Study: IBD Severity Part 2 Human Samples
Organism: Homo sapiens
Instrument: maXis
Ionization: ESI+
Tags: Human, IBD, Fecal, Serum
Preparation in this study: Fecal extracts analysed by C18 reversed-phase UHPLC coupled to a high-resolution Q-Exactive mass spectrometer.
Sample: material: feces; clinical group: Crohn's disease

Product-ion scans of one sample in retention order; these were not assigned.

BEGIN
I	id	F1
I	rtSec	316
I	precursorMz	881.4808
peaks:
87.043: 0.16, 89.059: 0.79,
102.067: 0.20, 113.060: 0.13,
117.088: 0.21, 124.078: 0.15,
133.085: 1.00, 144.076: 0.13,
166.090: 0.23, 177.112: 0.46,
188.102: 0.16, 221.137: 0.14,
232.130: 0.14, 464.217: 0.46,
465.220: 0.14, 589.301: 0.52,
590.307: 0.14, 881.485: 0.39
END

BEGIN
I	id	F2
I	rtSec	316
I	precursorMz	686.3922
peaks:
73.028: 0.10, 80.054: 0.13,
87.044: 0.13, 89.059: 0.60,
102.067: 0.32, 124.080: 0.38,
133.085: 1.00, 144.077: 0.16,
146.094: 0.26, 155.099: 0.14,
166.089: 0.21, 168.107: 0.16,
177.112: 0.55, 188.103: 0.17,
190.119: 0.11, 210.117: 0.09,
221.137: 0.17, 232.130: 0.10
END

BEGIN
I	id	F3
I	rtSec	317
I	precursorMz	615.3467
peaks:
73.028: 0.09, 80.054: 0.14,
87.043: 0.11, 89.059: 0.61,
102.067: 0.35, 124.080: 0.35,
133.085: 1.00, 144.076: 0.24,
146.094: 0.23, 155.099: 0.16,
166.089: 0.29, 168.107: 0.08,
177.111: 0.50, 188.103: 0.15,
199.124: 0.08, 210.116: 0.17,
221.138: 0.16, 232.130: 0.11
END

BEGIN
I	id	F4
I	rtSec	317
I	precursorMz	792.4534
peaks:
87.044: 0.10, 89.059: 0.38,
102.068: 0.23, 117.091: 0.14,
124.080: 0.32, 133.086: 1.00,
144.076: 0.15, 146.094: 0.17,
155.098: 0.22, 166.090: 0.11,
168.106: 0.16, 177.112: 0.59,
188.105: 0.19, 190.118: 0.10,
199.125: 0.22, 210.118: 0.11,
221.137: 0.27, 232.132: 0.10
END

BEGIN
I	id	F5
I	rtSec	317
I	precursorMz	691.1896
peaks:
73.027: 0.10, 80.054: 0.15,
87.043: 0.14, 89.059: 0.63,
102.067: 0.35, 124.080: 0.40,
133.085: 1.00, 144.077: 0.17,
146.094: 0.40, 155.098: 0.31,
166.090: 0.24, 168.106: 0.20,
177.112: 0.82, 188.103: 0.26,
199.126: 0.18, 210.114: 0.15,
221.138: 0.31, 232.130: 0.15
END

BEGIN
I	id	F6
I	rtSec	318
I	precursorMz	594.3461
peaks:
73.029: 0.11, 80.054: 0.20,
87.044: 0.14, 89.059: 0.69,
102.067: 0.45, 124.080: 0.41,
133.085: 1.00, 144.076: 0.22,
146.093: 0.23, 155.099: 0.12,
166.090: 0.21, 168.106: 0.11,
177.111: 0.45, 180.101: 0.07,
188.102: 0.14, 210.117: 0.09,
221.137: 0.13, 232.129: 0.08
END

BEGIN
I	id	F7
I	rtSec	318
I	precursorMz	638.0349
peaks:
73.028: 0.09, 80.055: 0.13,
89.059: 0.55, 102.067: 0.38,
124.080: 0.42, 133.086: 1.00,
144.076: 0.21, 146.094: 0.30,
155.099: 0.17, 166.089: 0.20,
168.106: 0.14, 175.094: 0.10,
177.112: 0.60, 188.103: 0.13,
210.115: 0.13, 221.138: 0.28,
232.130: 0.10, 254.141: 0.10
END

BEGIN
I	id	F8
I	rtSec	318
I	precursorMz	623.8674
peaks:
89.059: 0.08, 102.068: 0.06,
124.080: 0.05, 133.085: 0.11,
144.077: 0.03, 177.112: 0.05,
540.006: 0.09, 622.028: 1.00
END

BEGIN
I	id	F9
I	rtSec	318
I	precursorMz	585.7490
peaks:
73.029: 0.13, 80.054: 0.22,
87.044: 0.11, 89.059: 0.56,
102.067: 0.43, 124.080: 0.41,
133.085: 1.00, 144.077: 0.24,
146.092: 0.29, 155.098: 0.14,
166.090: 0.30, 168.107: 0.10,
177.112: 0.54, 188.104: 0.21,
210.115: 0.16, 221.137: 0.22,
232.129: 0.09, 583.258: 0.12
END

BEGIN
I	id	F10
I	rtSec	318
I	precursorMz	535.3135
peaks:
73.028: 0.11, 89.059: 0.68,
102.066: 0.45, 117.091: 0.15,
124.079: 0.59, 133.086: 1.00,
144.077: 0.36, 146.092: 0.21,
155.101: 0.12, 166.088: 0.20,
177.112: 0.60, 204.768: 0.11,
221.137: 0.14, 517.302: 0.11,
532.329: 0.14, 533.321: 0.19,
533.411: 0.23, 535.320: 0.33
END

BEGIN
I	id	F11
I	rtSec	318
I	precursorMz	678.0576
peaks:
73.028: 0.08, 80.053: 0.08,
87.043: 0.16, 89.059: 0.48,
102.067: 0.25, 124.080: 0.37,
133.085: 1.00, 144.077: 0.23,
146.093: 0.35, 155.098: 0.13,
166.090: 0.17, 168.106: 0.13,
177.111: 0.55, 188.102: 0.21,
199.125: 0.11, 210.116: 0.12,
221.137: 0.22, 232.129: 0.12
END

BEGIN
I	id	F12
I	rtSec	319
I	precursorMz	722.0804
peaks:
87.044: 0.13, 89.059: 0.55,
102.068: 0.24, 117.090: 0.12,
124.080: 0.36, 133.085: 1.00,
144.077: 0.19, 146.093: 0.24,
155.098: 0.23, 166.091: 0.23,
168.107: 0.24, 177.112: 0.63,
188.102: 0.13, 210.114: 0.12,
221.137: 0.18, 232.131: 0.11,
254.145: 0.11, 265.162: 0.12
END
